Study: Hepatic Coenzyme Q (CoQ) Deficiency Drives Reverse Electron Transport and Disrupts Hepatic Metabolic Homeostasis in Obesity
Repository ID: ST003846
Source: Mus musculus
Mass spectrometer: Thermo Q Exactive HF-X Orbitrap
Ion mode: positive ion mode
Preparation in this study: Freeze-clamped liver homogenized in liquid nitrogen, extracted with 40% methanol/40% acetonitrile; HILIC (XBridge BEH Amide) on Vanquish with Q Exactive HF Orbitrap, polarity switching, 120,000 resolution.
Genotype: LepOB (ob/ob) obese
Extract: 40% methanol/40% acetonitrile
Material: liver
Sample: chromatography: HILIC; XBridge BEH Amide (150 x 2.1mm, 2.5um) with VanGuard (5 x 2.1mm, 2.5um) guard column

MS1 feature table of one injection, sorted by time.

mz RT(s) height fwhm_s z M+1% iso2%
456.942 318 3.1e4 15 - - -
213.970 318 3.1e4 10 - - -
386.890 318 3.0e4 8 - - -
274.910 318 3.0e4 9 - - -
247.004 318 2.7e4 17 - - -
384.977 318 2.7e4 7 - - -
278.908 318 2.6e4 7 - - -
444.932 318 2.2e4 8 - - -
402.921 318 2.2e4 8 - - -
350.896 318 2.2e4 7 - - -
187.945 318 2.1e4 9 - - -
222.967 318 2.1e4 14 - - -
538.945 318 1.9e4 10 - - -
116.082 318 1.9e4 5 - - -
460.963 318 1.8e4 9 - - -
142.998 318 1.8e4 25 - - -
130.933 318 1.7e4 7 - - -
137.984 318 1.6e4 9 - - -
97.992 319 1.3e5 28 - - -
204.071 319 6.7e4 9 - - -
179.994 319 5.2e4 14 - - -
202.180 319 4.5e4 40 - - -
288.916 319 3.2e4 10 - - -
210.899 319 3.1e4 25 - - -
183.025 319 3.1e4 20 - - -
140.032 319 2.9e4 40 - - -
286.918 319 2.8e4 7 - - -
274.941 319 2.5e4 13 - - -
276.940 319 2.4e4 12 - - -
118.123 319 1.9e4 32 - - -
250.949 319 1.8e4 5 - - -
196.918 319 1.7e4 42 - - -
187.957 319 1.4e4 12 - - -
196.953 319 1.3e4 12 - - -
240.181 321 5.6e4 13 - - -
188.128 321 4.8e4 10 - - -
161.165 321 2.8e4 36 - - -
129.052 321 1.8e4 19 - - -
192.888 321 1.7e4 23 - - -
156.979 321 1.7e4 9 - - -
